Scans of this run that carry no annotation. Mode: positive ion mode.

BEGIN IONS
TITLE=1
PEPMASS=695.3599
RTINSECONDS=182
59.063 10
184.073 2
355.222 3
372.314 2
580.542 38
616.159 3
635.408 13
635.448 27
635.491 6
695.351 100
END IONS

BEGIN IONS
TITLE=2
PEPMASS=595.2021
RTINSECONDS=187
59.063 38
392.364 12
401.190 23
401.207 5
414.955 9
437.402 7
524.446 10
542.466 14
559.475 14
560.466 62
577.487 8
578.486 39
578.510 5
595.201 100
END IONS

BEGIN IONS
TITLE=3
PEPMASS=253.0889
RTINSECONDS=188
59.063 39
88.938 3
114.953 2
116.968 65
134.980 7
152.988 2
195.037 100
236.175 1
253.089 12
END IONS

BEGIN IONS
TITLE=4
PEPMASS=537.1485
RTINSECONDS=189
59.063 13
195.032 54
281.043 29
342.868 32
372.941 100
414.867 70
END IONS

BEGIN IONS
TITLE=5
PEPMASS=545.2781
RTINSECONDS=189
91.054 4
165.030 13
183.040 15
184.085 6
229.003 32
240.091 2
267.199 3
272.051 10
365.149 4
379.103 16
397.027 5
427.022 7
435.172 100
545.278 58
END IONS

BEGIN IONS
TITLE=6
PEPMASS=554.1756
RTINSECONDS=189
207.032 9
223.064 24
225.049 3
266.997 25
268.975 3
281.051 20
297.083 8
339.044 3
341.025 3
355.069 73
371.103 100
519.117 6
537.144 11
554.173 24
END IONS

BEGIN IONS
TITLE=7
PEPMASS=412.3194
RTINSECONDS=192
100.114 29
107.070 12
148.890 7
217.020 94
218.021 100
232.985 44
250.999 7
275.258 78
293.006 30
352.049 26
352.308 11
394.365 10
395.299 21
412.316 30
END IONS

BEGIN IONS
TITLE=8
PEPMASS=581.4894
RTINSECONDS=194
59.063 33
195.042 50
236.970 28
480.201 12
503.196 20
505.324 12
521.247 31
521.270 18
523.288 12
527.466 20
545.507 21
563.491 32
579.575 13
581.495 100
END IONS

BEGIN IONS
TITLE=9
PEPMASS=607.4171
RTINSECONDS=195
165.095 3
217.014 3
322.197 2
323.226 100
341.244 13
367.278 4
413.266 3
413.320 3
431.389 9
545.257 3
547.228 2
547.254 3
549.342 6
607.422 8
END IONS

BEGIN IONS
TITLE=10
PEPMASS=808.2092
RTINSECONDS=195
184.077 2
367.283 2
463.974 3
555.167 1
555.181 2
614.181 100
616.159 2
616.185 3
748.480 2
790.555 2
808.209 99
END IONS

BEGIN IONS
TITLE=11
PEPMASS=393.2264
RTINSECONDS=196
59.062 8
149.025 31
195.033 8
217.020 71
253.094 6
287.889 7
292.194 7
293.188 7
302.209 10
306.924 16
351.318 5
352.319 43
376.262 100
393.222 9
END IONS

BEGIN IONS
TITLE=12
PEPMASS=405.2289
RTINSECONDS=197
59.064 5
81.070 4
116.965 9
195.033 14
217.013 4
323.220 27
323.236 19
341.241 9
345.197 5
345.221 5
364.214 5
364.250 15
370.313 10
405.231 100
END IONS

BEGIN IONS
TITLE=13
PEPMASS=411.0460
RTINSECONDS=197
149.022 2
217.018 100
329.251 1
351.308 10
411.048 21
END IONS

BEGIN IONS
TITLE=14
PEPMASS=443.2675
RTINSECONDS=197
98.977 1
309.211 26
322.186 1
323.226 100
324.228 2
327.215 3
327.235 1
341.236 12
383.249 24
401.266 1
443.267 40
END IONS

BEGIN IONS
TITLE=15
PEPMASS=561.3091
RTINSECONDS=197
217.018 100
367.282 13
501.123 2
501.243 2
501.273 4
561.314 38
END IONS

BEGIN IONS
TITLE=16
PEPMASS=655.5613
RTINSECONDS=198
59.063 2
337.027 2
393.090 2
461.374 3
525.170 3
526.190 6
581.222 3
581.242 4
582.247 47
595.404 2
636.264 3
638.309 100
638.455 3
655.566 18
END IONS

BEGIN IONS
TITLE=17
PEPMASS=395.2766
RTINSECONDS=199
59.061 2
98.941 5
113.113 2
140.990 9
179.178 2
201.041 66
219.060 11
313.277 5
335.043 2
335.244 2
378.323 3
395.278 100
END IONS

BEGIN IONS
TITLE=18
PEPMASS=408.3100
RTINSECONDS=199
81.020 18
94.027 7
136.074 8
149.022 10
178.119 10
206.153 13
220.167 9
221.174 85
249.167 7
250.177 100
266.173 32
362.303 26
391.340 7
408.306 52
END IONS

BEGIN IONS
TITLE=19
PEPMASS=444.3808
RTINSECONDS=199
59.063 79
100.111 5
217.022 2
310.214 12
311.202 4
323.225 14
324.228 45
342.241 5
367.255 2
367.273 3
383.247 2
384.251 14
384.289 2
444.382 100
END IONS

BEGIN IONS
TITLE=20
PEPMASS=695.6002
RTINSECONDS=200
59.064 16
217.018 34
351.310 67
355.220 8
411.036 63
501.357 12
501.369 8
501.384 10
517.243 11
580.538 100
616.160 11
635.441 31
635.486 26
678.521 9
END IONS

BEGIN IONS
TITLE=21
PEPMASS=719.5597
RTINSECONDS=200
184.071 26
185.090 15
195.034 10
314.979 5
413.274 9
525.242 29
525.370 3
525.393 10
599.179 7
599.220 3
599.469 10
659.227 11
659.280 40
719.559 100
END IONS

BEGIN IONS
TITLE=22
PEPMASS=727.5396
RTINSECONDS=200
309.210 19
323.226 30
327.221 3
341.244 5
383.248 13
441.980 3
442.992 2
443.266 16
443.335 4
607.493 37
645.201 3
667.517 100
685.513 2
710.538 2
END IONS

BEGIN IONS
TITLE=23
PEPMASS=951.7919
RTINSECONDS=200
309.210 6
323.231 13
383.255 3
607.499 21
667.521 100
667.575 3
668.073 3
757.478 5
757.522 1
891.782 9
891.815 4
951.798 15
END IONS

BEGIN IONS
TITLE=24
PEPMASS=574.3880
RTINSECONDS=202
104.109 4
195.038 7
196.033 3
232.980 3
277.218 6
279.231 4
369.326 3
429.381 7
515.294 3
515.321 32
530.205 9
539.461 8
557.468 32
574.385 100
END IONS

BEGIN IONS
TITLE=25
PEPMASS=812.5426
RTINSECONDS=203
184.073 11
427.027 1
557.168 1
558.156 4
559.160 4
559.177 2
616.171 6
616.222 1
617.184 30
618.182 100
629.479 1
794.514 7
794.563 1
812.542 81
END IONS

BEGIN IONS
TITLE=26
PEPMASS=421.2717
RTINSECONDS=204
112.999 18
169.024 51
198.959 21
214.953 7
257.009 26
275.002 5
300.989 6
301.013 11
328.114 12
338.970 10
376.269 12
386.179 9
403.340 6
421.272 100
END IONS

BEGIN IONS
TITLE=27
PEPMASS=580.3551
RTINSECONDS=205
100.112 8
116.968 12
134.976 3
184.075 4
195.037 100
195.071 2
463.399 4
478.389 3
479.396 4
481.403 17
520.354 4
562.475 8
562.521 3
580.354 24
END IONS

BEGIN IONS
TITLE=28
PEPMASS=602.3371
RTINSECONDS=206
217.015 22
221.178 41
250.186 16
408.304 29
425.327 17
455.205 22
482.201 21
482.232 21
540.168 19
542.139 19
542.350 14
544.324 15
585.391 20
602.346 100
END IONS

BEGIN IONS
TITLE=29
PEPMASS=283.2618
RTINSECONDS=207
57.074 5
96.950 9
102.968 28
114.962 100
116.969 19
117.975 5
162.990 13
163.028 10
171.024 31
195.034 19
196.038 23
227.086 20
247.238 5
283.263 5
END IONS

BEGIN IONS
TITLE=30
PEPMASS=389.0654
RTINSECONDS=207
116.968 34
134.978 4
152.990 2
195.036 100
329.006 2
371.056 21
389.065 6
END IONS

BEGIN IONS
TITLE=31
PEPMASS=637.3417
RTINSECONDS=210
165.032 2
241.060 2
297.127 3
353.186 11
517.272 3
525.184 2
525.217 3
526.007 1
581.232 3
581.271 11
581.297 5
628.961 3
635.296 1
637.338 100
END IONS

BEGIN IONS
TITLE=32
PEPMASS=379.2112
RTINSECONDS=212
149.023 37
154.934 24
172.944 13
214.954 100
217.016 27
217.027 18
256.970 44
256.994 12
257.967 17
258.965 48
275.013 13
280.093 39
318.982 11
361.358 60
END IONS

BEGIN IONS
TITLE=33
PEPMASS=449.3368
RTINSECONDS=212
59.063 74
116.962 8
195.027 2
195.044 2
356.083 4
431.373 5
431.408 2
449.339 100
END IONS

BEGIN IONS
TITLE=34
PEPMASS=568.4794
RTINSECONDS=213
67.064 9
265.214 20
279.233 21
417.369 9
479.440 8
487.468 13
497.433 18
515.440 34
515.481 9
533.456 100
550.367 9
550.387 12
551.458 92
568.479 94
END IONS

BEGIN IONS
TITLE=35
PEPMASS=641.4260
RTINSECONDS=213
195.031 4
195.037 4
217.017 3
219.174 100
253.087 5
371.042 12
458.251 3
458.384 4
581.278 4
582.397 7
583.417 3
606.535 4
624.399 8
641.430 50
END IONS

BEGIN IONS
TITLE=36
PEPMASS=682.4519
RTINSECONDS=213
59.063 8
195.032 2
219.173 3
353.181 3
369.350 6
496.264 3
525.172 2
553.332 11
620.339 2
622.187 13
637.333 18
665.456 16
665.481 7
682.457 100
END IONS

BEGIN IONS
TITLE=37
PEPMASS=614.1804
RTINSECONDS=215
193.160 2
263.233 2
281.247 12
299.261 7
317.269 8
415.256 8
496.154 4
555.172 18
561.484 4
579.489 3
579.518 2
597.492 7
597.523 5
614.181 100
END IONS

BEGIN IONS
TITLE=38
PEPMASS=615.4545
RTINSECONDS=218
89.060 3
133.086 4
177.113 3
195.034 2
281.247 4
282.252 4
317.272 2
556.168 5
557.170 2
562.486 2
580.495 3
598.508 5
606.941 11
615.457 100
END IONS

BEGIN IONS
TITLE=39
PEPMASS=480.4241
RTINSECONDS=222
89.063 8
133.084 10
207.031 13
223.064 22
239.156 14
281.054 36
286.304 9
297.079 17
445.126 13
445.366 16
463.338 9
463.381 26
463.404 100
480.422 92
END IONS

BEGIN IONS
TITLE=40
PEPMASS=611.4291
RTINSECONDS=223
59.063 8
219.173 32
311.285 4
355.069 6
356.068 4
356.081 6
494.382 7
551.372 5
575.367 4
575.398 4
576.469 8
594.384 4
594.470 8
611.428 100
END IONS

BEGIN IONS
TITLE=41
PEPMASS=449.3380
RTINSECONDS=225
59.062 100
116.972 5
195.038 12
197.049 3
255.008 5
255.127 7
356.074 4
367.296 7
387.076 7
388.964 10
431.022 5
431.349 4
431.382 5
449.333 80
END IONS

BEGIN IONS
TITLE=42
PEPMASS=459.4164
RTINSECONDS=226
59.063 100
100.113 18
256.968 10
323.220 12
325.234 15
338.967 15
355.255 12
369.200 6
371.174 6
399.006 10
399.030 10
441.096 13
441.383 10
459.410 70
END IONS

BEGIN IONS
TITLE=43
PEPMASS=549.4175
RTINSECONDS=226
59.062 5
89.061 4
133.083 6
177.114 5
195.035 12
221.142 4
454.373 4
469.287 6
489.232 5
495.416 4
531.482 7
532.452 4
540.899 35
549.411 100
END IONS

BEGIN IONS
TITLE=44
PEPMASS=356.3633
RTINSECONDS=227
59.063 100
59.091 5
95.085 2
118.091 2
161.097 37
176.121 21
177.094 12
249.174 6
249.188 43
253.146 22
253.161 14
296.295 10
298.304 14
314.214 14
END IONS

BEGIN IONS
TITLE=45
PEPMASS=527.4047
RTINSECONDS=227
73.076 4
89.061 24
133.086 9
177.111 21
239.148 12
255.230 12
255.263 8
273.248 13
327.196 19
518.885 18
527.405 100
END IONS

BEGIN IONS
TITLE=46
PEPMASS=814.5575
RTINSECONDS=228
184.074 16
619.194 1
796.548 20
811.954 1
814.555 100
END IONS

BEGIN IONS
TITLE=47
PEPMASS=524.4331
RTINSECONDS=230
104.106 3
124.996 3
152.068 3
184.075 17
341.311 3
400.360 5
428.349 3
446.361 8
464.371 26
488.412 4
489.412 9
506.421 66
507.454 3
524.428 100
END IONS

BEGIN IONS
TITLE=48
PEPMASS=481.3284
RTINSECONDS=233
59.066 15
168.079 7
195.041 5
257.004 17
300.993 6
327.293 100
338.975 14
420.963 15
421.279 13
428.357 17
428.370 7
445.394 15
446.379 27
481.326 17
END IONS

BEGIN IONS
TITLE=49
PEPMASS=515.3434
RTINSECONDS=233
97.103 18
195.035 100
272.971 23
332.305 50
359.295 26
382.326 18
392.314 18
394.929 36
394.956 64
437.205 19
455.028 78
470.417 59
480.348 20
498.347 41
END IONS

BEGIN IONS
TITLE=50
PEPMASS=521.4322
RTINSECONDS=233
59.061 14
59.066 5
116.967 3
195.036 26
195.057 10
268.908 7
349.368 11
367.391 11
401.187 9
401.214 11
417.011 6
461.259 12
504.336 3
521.429 100
END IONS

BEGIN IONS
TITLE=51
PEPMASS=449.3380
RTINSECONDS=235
59.063 87
195.049 5
238.962 2
255.101 2
326.940 2
346.941 3
359.230 3
388.939 3
389.279 4
405.041 2
417.157 2
417.335 3
431.357 2
449.339 100
END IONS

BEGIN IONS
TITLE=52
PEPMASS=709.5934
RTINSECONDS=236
117.094 4
175.135 8
184.075 2
233.166 2
233.177 3
349.278 2
425.311 100
587.768 3
594.524 9
692.491 5
692.548 15
692.579 17
692.607 2
709.599 35
END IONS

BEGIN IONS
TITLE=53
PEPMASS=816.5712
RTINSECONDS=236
184.073 14
185.080 1
780.545 1
798.562 18
816.568 100
END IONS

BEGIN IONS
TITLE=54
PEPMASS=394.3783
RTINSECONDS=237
59.063 100
195.128 18
232.983 40
292.993 8
293.009 10
311.015 4
359.323 6
377.114 4
377.260 16
377.311 10
377.320 11
377.328 6
377.338 7
394.382 35
END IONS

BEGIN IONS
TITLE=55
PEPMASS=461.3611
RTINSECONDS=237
133.090 31
153.060 17
195.033 57
356.896 26
400.967 14
401.278 41
419.359 42
424.967 14
426.311 70
443.345 50
443.388 100
END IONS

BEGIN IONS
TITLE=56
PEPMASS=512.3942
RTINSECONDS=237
327.204 16
333.319 15
361.354 20
379.359 39
407.356 19
421.361 59
421.378 22
449.366 30
467.373 40
477.353 58
477.400 18
495.364 18
495.408 12
512.401 100
END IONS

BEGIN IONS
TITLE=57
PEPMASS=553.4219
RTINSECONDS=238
59.063 18
195.040 2
223.127 1
377.338 4
433.245 2
456.151 2
489.473 5
489.487 3
493.048 6
499.450 2
500.443 2
517.435 2
535.478 3
553.419 100
END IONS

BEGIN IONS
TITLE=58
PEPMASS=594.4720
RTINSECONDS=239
100.113 7
184.075 7
209.159 9
263.236 9
279.232 81
281.252 10
405.371 11
523.466 8
541.457 23
541.479 7
559.476 90
577.477 51
577.509 10
594.479 100
END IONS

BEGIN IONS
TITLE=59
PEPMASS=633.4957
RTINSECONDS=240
184.073 37
195.036 27
358.068 6
375.097 6
498.148 23
555.146 15
556.150 7
557.171 7
560.155 7
571.178 33
573.161 6
615.180 6
616.175 100
633.493 81
END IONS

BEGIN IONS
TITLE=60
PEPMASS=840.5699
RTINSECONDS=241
184.074 13
185.077 1
646.180 1
657.491 1
742.516 1
781.483 1
822.561 15
837.921 1
840.567 100
END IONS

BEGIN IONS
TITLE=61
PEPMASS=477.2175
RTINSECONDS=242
117.009 2
135.023 3
147.016 4
165.028 7
183.042 27
229.002 51
249.259 1
379.104 5
379.126 10
417.160 4
435.164 100
477.216 38
END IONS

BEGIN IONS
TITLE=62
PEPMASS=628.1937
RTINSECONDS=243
207.032 6
223.064 22
267.001 17
281.052 17
285.008 3
297.084 7
341.019 20
355.070 89
371.101 100
389.112 3
429.091 14
445.119 22
593.170 4
628.194 49
END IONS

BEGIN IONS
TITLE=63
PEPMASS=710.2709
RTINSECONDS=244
100.113 17
135.064 12
197.077 5
537.007 25
537.047 4
599.042 14
607.108 8
615.063 8
625.393 18
650.103 12
650.127 36
650.172 10
675.076 8
710.278 100
END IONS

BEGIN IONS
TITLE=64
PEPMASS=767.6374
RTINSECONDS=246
59.052 1
117.093 4
175.134 9
233.175 8
291.218 4
349.255 2
483.353 100
750.606 36
767.634 57
END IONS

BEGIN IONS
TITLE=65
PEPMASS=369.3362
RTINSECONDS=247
59.062 24
67.057 4
85.063 11
309.087 4
324.324 100
369.339 89
END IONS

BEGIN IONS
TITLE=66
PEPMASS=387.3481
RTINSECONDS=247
57.078 15
59.063 30
85.066 30
95.089 13
193.022 54
193.051 36
195.031 79
267.269 11
327.005 24
327.072 100
327.090 71
327.243 12
369.328 85
369.347 75
END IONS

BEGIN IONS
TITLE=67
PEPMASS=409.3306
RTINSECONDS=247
71.087 4
113.132 3
149.025 100
150.027 52
167.035 13
168.039 12
195.129 2
262.156 4
279.156 2
280.164 11
307.969 2
392.285 65
392.318 8
409.327 84
END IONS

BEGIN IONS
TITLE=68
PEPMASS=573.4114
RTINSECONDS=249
59.063 15
59.083 3
116.965 2
184.073 2
195.036 20
301.223 3
379.270 3
415.282 1
513.242 1
573.415 100
END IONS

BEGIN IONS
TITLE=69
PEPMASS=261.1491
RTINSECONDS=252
98.976 100
99.979 31
139.012 7
140.003 23
141.005 25
141.020 13
158.996 38
160.000 11
160.037 25
201.052 14
217.015 7
222.894 7
226.192 16
227.173 9
END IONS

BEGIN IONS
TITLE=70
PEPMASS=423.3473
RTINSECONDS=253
125.059 8
151.067 11
165.094 9
195.030 8
214.988 19
257.005 9
259.090 7
265.195 13
307.224 13
324.323 13
363.059 9
388.342 13
405.344 14
423.351 100
END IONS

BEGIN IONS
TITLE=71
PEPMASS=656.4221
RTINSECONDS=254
195.035 100
309.067 10
444.390 45
462.391 89
526.192 11
583.248 78
596.443 34
621.433 27
638.142 19
639.299 60
639.319 47
639.352 12
639.450 20
656.426 44
END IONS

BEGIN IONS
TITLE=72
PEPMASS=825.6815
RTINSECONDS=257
59.051 1
117.092 5
175.133 8
184.076 2
233.174 6
291.219 3
349.258 3
541.391 100
807.547 2
808.645 30
825.677 61
END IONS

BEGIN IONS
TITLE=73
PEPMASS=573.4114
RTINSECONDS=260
59.064 27
195.037 54
217.016 10
222.791 4
222.895 6
227.174 7
425.234 10
453.177 4
453.217 2
515.268 7
520.461 7
556.434 7
556.449 5
573.415 100
END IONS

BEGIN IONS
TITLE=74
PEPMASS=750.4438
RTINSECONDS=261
165.091 3
184.070 6
219.177 4
276.167 2
532.293 3
617.165 3
632.156 9
632.193 3
654.113 12
654.144 5
672.134 12
750.441 100
END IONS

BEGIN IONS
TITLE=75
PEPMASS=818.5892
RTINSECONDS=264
184.074 15
800.580 18
815.971 1
818.590 100
END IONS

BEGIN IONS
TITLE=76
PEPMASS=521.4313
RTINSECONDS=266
59.063 11
116.967 5
184.071 3
195.037 26
281.050 6
419.355 3
461.304 3
463.392 5
477.176 8
503.342 8
503.377 4
504.324 8
504.391 4
521.433 100
END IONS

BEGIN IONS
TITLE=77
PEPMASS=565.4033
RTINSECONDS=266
116.969 3
195.036 28
268.952 3
283.207 2
295.204 2
310.999 6
329.006 14
353.050 2
361.254 3
369.873 2
371.055 100
427.305 2
547.387 1
565.404 35
END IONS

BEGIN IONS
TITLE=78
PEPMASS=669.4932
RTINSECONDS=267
59.063 2
86.097 1
146.982 1
195.038 2
464.443 1
475.397 1
486.427 15
486.465 1
609.231 1
609.476 2
610.414 22
616.185 4
616.218 1
669.490 100
END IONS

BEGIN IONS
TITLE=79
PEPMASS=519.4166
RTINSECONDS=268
59.062 16
100.111 6
177.054 29
195.040 19
325.170 10
347.305 6
431.358 11
473.345 4
475.369 4
475.389 4
501.354 100
501.384 22
501.435 9
519.417 69
END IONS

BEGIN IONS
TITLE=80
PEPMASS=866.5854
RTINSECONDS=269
124.997 1
184.073 14
599.448 2
683.588 1
795.575 4
806.409 1
813.570 2
813.615 2
831.591 2
848.544 3
848.586 14
849.610 1
849.653 1
866.587 100
END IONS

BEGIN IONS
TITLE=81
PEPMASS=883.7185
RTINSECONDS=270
59.052 1
117.091 3
175.133 9
233.175 8
291.216 4
349.258 4
407.305 2
465.350 2
597.513 2
599.436 100
865.549 1
866.693 36
880.891 1
883.722 85
END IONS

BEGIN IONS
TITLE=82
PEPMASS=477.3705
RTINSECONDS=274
59.064 57
139.126 2
195.031 31
228.999 21
283.185 5
283.218 8
321.050 6
329.199 9
376.291 30
376.310 21
417.165 3
435.169 3
436.308 100
END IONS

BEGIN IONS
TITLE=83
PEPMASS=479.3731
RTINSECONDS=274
195.036 24
207.030 18
281.050 24
314.986 49
356.086 28
360.300 20
372.096 33
419.367 19
420.346 25
429.374 22
432.345 17
446.387 33
462.370 17
479.369 100
END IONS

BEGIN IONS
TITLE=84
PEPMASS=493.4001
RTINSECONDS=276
59.063 100
116.965 9
195.034 9
239.000 15
308.111 6
364.158 3
420.230 10
433.028 3
476.290 28
476.310 12
493.406 44
END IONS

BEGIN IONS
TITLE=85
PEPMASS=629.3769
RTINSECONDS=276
116.970 6
195.034 100
281.049 5
355.080 21
356.072 17
371.092 5
372.090 10
372.106 8
435.335 6
435.391 6
446.109 4
486.339 6
594.121 5
629.368 9
END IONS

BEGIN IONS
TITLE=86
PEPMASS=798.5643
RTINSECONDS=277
184.073 16
411.063 1
605.102 1
616.171 1
780.489 1
780.553 31
781.581 1
795.205 1
795.996 1
798.559 100
END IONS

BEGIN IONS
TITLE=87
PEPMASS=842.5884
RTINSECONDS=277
184.073 14
185.081 1
445.366 1
487.377 3
782.380 1
806.555 1
824.574 21
842.587 100
END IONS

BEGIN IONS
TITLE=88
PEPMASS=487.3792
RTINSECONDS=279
59.063 28
151.076 7
165.089 19
232.990 3
281.014 5
339.057 12
399.359 7
417.370 6
427.011 18
427.031 7
427.362 13
445.027 9
445.371 100
487.380 76
END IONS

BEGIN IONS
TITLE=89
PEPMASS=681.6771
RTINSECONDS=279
195.037 5
253.093 13
344.336 11
344.350 9
496.265 18
552.308 5
552.344 8
608.401 31
608.434 7
621.311 5
621.363 5
664.415 5
664.464 100
664.508 12
END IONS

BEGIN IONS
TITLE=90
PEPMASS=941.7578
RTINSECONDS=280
117.093 4
175.131 6
233.177 8
291.218 4
349.255 4
407.294 5
465.342 2
657.478 100
657.547 2
837.524 1
842.579 1
924.681 2
924.734 31
941.763 83
END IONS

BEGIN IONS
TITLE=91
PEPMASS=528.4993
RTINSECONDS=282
59.062 100
83.085 10
100.114 46
270.237 24
328.206 10
329.203 21
411.401 13
419.339 13
479.380 48
493.375 23
493.395 18
510.381 22
511.396 22
511.421 23
END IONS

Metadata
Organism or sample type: Homo sapiens
Material: blood plasma
Method: QTOF positive mode
Treatment: electroconvulsive therapy
Time: about 3 weeks, before tenth ECT
Clinical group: treatment-resistant depression
Title: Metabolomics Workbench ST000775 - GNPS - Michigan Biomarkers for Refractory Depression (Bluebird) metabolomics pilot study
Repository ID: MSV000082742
